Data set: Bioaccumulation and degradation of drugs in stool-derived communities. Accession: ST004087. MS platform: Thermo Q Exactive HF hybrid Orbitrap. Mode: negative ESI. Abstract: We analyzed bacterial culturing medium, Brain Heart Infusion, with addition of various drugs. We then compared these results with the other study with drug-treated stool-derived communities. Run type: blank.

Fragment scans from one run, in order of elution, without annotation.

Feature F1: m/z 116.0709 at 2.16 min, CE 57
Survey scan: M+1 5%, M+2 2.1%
n;Ion m/z;rel_int
1;116.0706;100
2;99.9247;65
3;72.9897;18

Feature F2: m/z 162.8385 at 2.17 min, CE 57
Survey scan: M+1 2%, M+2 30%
n;Ion m/z;rel_int
1;162.8385;100
2;86.8411;1
3;75.5673;1
4;63.4965;1
5;62.6091;1
6;61.2906;1
7;51.9750;1

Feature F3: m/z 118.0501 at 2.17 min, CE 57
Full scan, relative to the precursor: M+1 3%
n;Ion m/z;rel_int
1;109.5376;44
2;100.9248;100
3;90.7890;45
4;74.0238;95
5;50.5505;41

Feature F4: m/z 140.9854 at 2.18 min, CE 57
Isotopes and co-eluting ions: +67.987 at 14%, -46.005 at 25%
n;Ion m/z;rel_int
1;102.1784;100
2;95.6497;75
3;69.9941;76
4;59.2394;73

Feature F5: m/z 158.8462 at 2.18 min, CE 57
n;Ion m/z;rel_int
1;158.8459;100
2;117.7789;18
3;104.9431;18
4;104.2254;14
5;81.6625;12
6;61.2536;13
7;54.0905;13
8;50.2692;12

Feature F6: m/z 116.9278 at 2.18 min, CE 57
n;Ion m/z;rel_int
1;116.9277;100
2;99.9249;69
3;73.0284;6
4;69.0989;4
5;64.0935;4

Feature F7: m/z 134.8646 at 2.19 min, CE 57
n;Ion m/z;rel_int
1;134.8648;100
2;65.0854;6

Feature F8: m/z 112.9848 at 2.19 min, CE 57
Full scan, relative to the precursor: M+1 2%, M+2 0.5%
n;Ion m/z;rel_int
1;112.9845;4
2;68.9948;100

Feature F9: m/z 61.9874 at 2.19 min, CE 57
n;Ion m/z;rel_int
1;61.9875;100
2;57.6300;1

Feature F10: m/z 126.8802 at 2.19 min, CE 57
n;Ion m/z;rel_int
1;126.8803;100
2;94.1185;16
3;82.0124;17

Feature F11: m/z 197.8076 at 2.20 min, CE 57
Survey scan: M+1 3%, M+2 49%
n;Ion m/z;rel_int
1;197.8077;71
2;162.8386;100
3;160.8416;35

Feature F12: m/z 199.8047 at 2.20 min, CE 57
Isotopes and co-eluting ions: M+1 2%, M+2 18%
n;Ion m/z;rel_int
1;199.8047;94
2;164.8356;89
3;162.8386;100

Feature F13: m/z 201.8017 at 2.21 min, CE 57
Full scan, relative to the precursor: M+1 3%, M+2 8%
n;Ion m/z;rel_int
1;201.8018;71
2;184.8765;3
3;166.8326;24
4;164.8356;100

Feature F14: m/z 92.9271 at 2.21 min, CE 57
n;Ion m/z;rel_int
1;92.9271;100
2;75.8294;21

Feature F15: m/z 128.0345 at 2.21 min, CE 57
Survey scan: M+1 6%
n;Ion m/z;rel_int
1;128.0345;100
2;110.2475;8
3;96.9208;8
4;84.0179;8
5;61.4301;8
6;58.3492;8

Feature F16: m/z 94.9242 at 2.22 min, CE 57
n;Ion m/z;rel_int
1;94.9241;100
2;76.9690;28
3;56.9473;22

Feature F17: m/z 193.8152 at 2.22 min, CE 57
n;Ion m/z;rel_int
1;193.8152;54
2;158.8461;100
3;81.7306;3
4;80.7096;3
5;79.7221;4
6;50.1786;4

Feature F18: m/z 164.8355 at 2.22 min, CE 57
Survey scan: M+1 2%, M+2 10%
n;Ion m/z;rel_int
1;164.8357;100
2;94.0961;1
3;90.8685;1

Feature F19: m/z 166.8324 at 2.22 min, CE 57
n;Ion m/z;rel_int
1;166.8330;100
2;130.4201;4
3;92.9269;6
4;54.7206;4

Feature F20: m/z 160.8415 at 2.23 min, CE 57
n;Ion m/z;rel_int
1;160.8747;2
2;160.8416;100
3;160.8010;2

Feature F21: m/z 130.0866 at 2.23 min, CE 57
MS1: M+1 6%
n;Ion m/z;rel_int
1;130.0867;100
2;120.5096;7
3;119.3294;8
4;85.2582;7

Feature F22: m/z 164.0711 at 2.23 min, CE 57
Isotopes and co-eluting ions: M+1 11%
n;Ion m/z;rel_int
1;164.0708;77
2;154.9461;10
3;149.0912;10
4;147.0445;100
5;125.8727;13
6;116.9276;19
7;72.0081;28

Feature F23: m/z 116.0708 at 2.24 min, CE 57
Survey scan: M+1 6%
n;Ion m/z;rel_int
1;116.0709;100
2;99.9251;21
3;71.8935;20

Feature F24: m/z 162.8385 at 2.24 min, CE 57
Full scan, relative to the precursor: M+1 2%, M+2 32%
n;Ion m/z;rel_int
1;162.8386;100
2;65.0544;1

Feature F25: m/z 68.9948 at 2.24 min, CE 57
n;Ion m/z;rel_int
1;68.9948;100

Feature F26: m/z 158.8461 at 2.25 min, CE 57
n;Ion m/z;rel_int
1;158.8461;100
2;151.2466;3
3;105.4473;3
4;99.2618;3
5;56.7107;3
6;54.9084;3
7;54.4629;3
8;52.3617;3

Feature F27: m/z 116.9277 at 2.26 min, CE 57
n;Ion m/z;rel_int
1;116.9277;100
2;99.9250;69
3;79.4096;5
4;73.0284;8
5;58.2349;5

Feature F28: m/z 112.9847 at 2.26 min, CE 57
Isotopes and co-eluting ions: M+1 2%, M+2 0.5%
n;Ion m/z;rel_int
1;112.9848;3
2;68.9949;100

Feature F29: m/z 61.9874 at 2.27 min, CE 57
n;Ion m/z;rel_int
1;61.9874;100
2;59.9418;1
3;59.8547;1
4;57.0066;1

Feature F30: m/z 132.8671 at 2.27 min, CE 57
n;Ion m/z;rel_int
1;132.8670;100
2;129.1046;8
3;121.9315;8
4;55.0683;7
